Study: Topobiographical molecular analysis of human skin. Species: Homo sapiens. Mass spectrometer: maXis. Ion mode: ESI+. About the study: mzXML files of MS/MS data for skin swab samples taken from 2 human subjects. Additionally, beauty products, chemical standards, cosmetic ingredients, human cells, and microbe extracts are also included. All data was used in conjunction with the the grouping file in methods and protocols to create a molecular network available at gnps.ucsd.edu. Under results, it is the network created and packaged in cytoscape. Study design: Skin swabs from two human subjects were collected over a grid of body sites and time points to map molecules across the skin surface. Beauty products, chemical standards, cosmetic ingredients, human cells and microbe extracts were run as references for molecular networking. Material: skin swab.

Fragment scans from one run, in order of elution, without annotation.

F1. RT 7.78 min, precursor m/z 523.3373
above 50% of base peak: [309.2803, 521.3427]
15-50%: [135.1129, 310.2815, 503.4116, 504.3857]
4-15%: [177.1257, 195.0642, 230.1458, 425.3216, 489.3444, 490.3515, 507.4322, 521.2101]

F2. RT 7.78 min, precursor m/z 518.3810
above 50% of base peak: [245.1369, 309.2747, 313.2705]
15-50%: [95.0830, 227.1300, 243.1227, 314.2708, 481.3499, 483.3706, 484.3637, 503.3930]
4-15%: [193.1268, 246.1472, 499.3805]

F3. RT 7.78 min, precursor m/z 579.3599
above 50% of base peak: [93.0673, 107.0362, 119.0946, 141.1056, 173.1136, 207.1440, 227.1396, 239.1448, 262.2603, 283.2510, 337.0927, 576.3281, 577.3687, 577.5291]

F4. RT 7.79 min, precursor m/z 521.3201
above 50% of base peak: [227.1266, 245.1367, 313.2702, 483.3667]
15-50%: [209.0769, 228.1320, 246.1368, 283.1739, 309.2831, 314.2741, 479.3942, 484.3708]
4-15%: [250.1523, 485.3786]

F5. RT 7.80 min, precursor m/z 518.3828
above 50% of base peak: [227.1261, 245.1373, 313.2701, 483.3651]
15-50%: [228.1305, 243.1196, 246.1410, 314.2764, 481.3524, 484.3719]
4-15%: [125.0940, 177.0880, 244.1239, 485.3775]

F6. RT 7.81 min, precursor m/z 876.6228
above 50% of base peak: [117.0702, 177.1149, 227.1303, 263.0945, 263.1203, 353.2149, 371.2832, 468.3415, 521.3456, 549.3936, 859.6342, 860.6317, 873.5562, 874.6614]

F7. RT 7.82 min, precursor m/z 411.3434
above 50% of base peak: [95.0856, 100.9584, 107.0443, 108.0526, 135.0781, 135.1174, 137.1295, 148.0809, 186.1303, 193.1914, 216.1880, 225.0407, 237.0277, 349.1103]

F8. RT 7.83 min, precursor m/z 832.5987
above 50% of base peak: [337.1001, 411.3611, 483.3661, 523.3610, 815.5966]
15-50%: [117.0851, 133.0885, 173.1499, 313.3166, 365.1357, 397.2350, 423.3103, 521.3365, 816.6235]

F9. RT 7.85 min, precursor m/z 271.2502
above 50% of base peak: [95.0836, 101.0589, 109.0982, 115.0738, 117.0892, 121.0965, 123.1145, 137.1331, 157.1228, 163.1442, 177.1572, 185.1523, 201.1833, 251.2341]

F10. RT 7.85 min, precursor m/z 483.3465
above 50% of base peak: [171.0997, 227.1252, 239.1497, 481.3618]
15-50%: [112.0842, 133.0890, 141.1120, 213.2020, 218.1979, 222.1213, 247.0924, 326.1748, 435.3557, 469.3557]

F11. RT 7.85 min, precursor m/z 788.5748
above 50% of base peak: [771.5826, 772.5848]
15-50%: [133.0872, 157.1079, 191.1792, 221.1413, 269.2800, 275.1977, 337.1014, 365.1359, 382.3007, 447.3135, 473.3051, 774.0091]

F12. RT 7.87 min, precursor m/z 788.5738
above 50% of base peak: [365.1347, 771.5864, 772.5849]
15-50%: [133.0855, 156.0758, 161.1208, 177.1160, 309.1878, 357.3396, 425.3802, 475.3458, 521.3554, 749.4586, 786.5767]

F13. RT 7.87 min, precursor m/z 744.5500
above 50% of base peak: [727.5574]
15-50%: [133.0861, 177.1124, 313.3016, 337.1028, 357.3337, 728.5596, 729.5682]
4-15%: [141.1624, 149.0627, 169.0157, 203.1632, 241.2032, 516.8155]

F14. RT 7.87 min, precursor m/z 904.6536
above 50% of base peak: [495.3643]
15-50%: [105.0403, 115.1104, 173.1478, 205.1204, 231.1973, 249.1914, 317.0448, 480.4004, 492.3263, 496.3727, 839.8951, 886.5692, 902.1409]

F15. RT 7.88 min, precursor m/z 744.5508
above 50% of base peak: [337.1011, 727.5596, 728.5607]
15-50%: [133.0847, 177.1081, 221.1357, 265.1603, 313.3058, 357.3324, 365.1323, 397.2375, 639.5091, 729.5634]
4-15%: [117.0884]

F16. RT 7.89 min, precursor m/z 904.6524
above 50% of base peak: [173.1516, 495.3625]
15-50%: [115.1108, 163.0779, 187.1139, 231.1903, 259.1537, 289.2444, 317.1192, 337.1060, 365.1414, 449.3190, 449.3565, 888.6637]

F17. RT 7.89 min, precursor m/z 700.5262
above 50% of base peak: [163.0729, 683.5273]
15-50%: [105.0318, 109.1040, 113.1318, 153.1735, 164.0759, 177.1115, 265.1680, 309.1930, 337.1032, 357.3288, 684.5263, 685.5255]

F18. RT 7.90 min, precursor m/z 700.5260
above 50% of base peak: [683.5280]
15-50%: [163.0762, 177.1123, 313.3109, 337.1014, 684.5300]
4-15%: [133.0857, 221.1349, 265.1641, 309.1889, 314.3083, 357.3343, 459.2769, 685.5303]

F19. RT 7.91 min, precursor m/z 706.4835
above 50% of base peak: [365.1344]
15-50%: [366.1383]
4-15%: [431.2290, 703.5639]
below 4%: [121.0640, 149.0625, 164.0761, 309.3040, 343.1443, 381.2251, 485.3275, 590.4378, 685.5521, 702.5603]

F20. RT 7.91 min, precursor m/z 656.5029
above 50% of base peak: [639.5034]
15-50%: [133.0827, 177.1117, 221.1329, 339.3174, 640.5015]
4-15%: [125.1336, 251.1059, 313.3100, 357.3307, 365.1374, 513.3492, 567.3441, 652.1052]

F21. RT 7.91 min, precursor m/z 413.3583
above 50% of base peak: [411.3582]
15-50%: [395.3633]
4-15%: [95.0846, 107.0847, 133.0975, 159.1147, 163.1517, 185.1259, 219.1729, 237.1687, 255.2102, 273.2227, 275.2819, 396.3702]

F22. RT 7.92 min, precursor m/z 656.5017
above 50% of base peak: [639.5043]
15-50%: [133.0834, 177.1098, 415.2529, 640.5038]
4-15%: [117.0892, 221.1361, 309.1890, 313.3086, 314.3090, 353.2107, 357.3332, 416.2564, 641.5097]

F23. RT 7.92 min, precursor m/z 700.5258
above 50% of base peak: [163.0730, 683.5306, 684.5309]
15-50%: [133.0848, 225.2525, 648.4799, 669.4473, 685.4747, 685.5270]
4-15%: [167.1081, 191.1766, 219.1329, 264.9035, 404.2400]

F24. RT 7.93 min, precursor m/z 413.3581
above 50% of base peak: [411.3584]
15-50%: [395.3666, 411.3173]
4-15%: [89.0353, 109.1008, 115.0526, 158.1029, 164.0790, 173.1480, 201.1626, 205.1570, 253.0819, 297.2521, 396.0820]

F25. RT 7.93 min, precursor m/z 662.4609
above 50% of base peak: [658.5346, 659.5376]
15-50%: [134.0864, 271.2805, 327.2279, 329.2342, 339.2477, 365.1320, 375.2588, 641.5092, 642.5187, 660.0848, 660.5344, 660.5986]

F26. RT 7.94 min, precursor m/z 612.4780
above 50% of base peak: [595.4753]
15-50%: [133.0844, 371.2267, 596.4808]
4-15%: [177.1095, 221.1379, 265.1646, 313.3062, 357.3351, 401.3651, 597.4805]
below 4%: [117.0871, 269.2823, 314.3147]

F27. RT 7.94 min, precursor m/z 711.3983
above 50% of base peak: [365.1319, 366.1363]
15-50%: [149.0649, 367.1400, 368.1463, 709.4279]
4-15%: [123.1180, 165.1274, 279.1535, 309.1888, 320.2562, 327.2137, 383.3749, 391.2157]

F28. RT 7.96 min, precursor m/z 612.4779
above 50% of base peak: [595.4756]
15-50%: [133.0841, 596.4808]
4-15%: [177.1104, 221.1369, 265.1639, 269.2796, 313.3077, 357.3318, 371.2248, 372.2279, 507.4219, 597.4803]
below 4%: [353.2185]

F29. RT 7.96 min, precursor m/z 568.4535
above 50% of base peak: [551.4494]
15-50%: [552.4528]
4-15%: [133.0848, 177.1105, 269.2836, 313.3053, 327.2017, 328.1998, 357.3348, 553.4573]
below 4%: [221.1405, 225.2575, 401.3705, 507.4246]

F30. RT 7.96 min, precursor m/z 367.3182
above 50% of base peak: [365.1350]
4-15%: [145.1019, 187.1429, 247.2360]
below 4%: [133.0977, 147.1151, 159.1167, 160.1127, 199.1485, 205.1999, 243.0990, 248.2451, 255.2091, 271.2448]
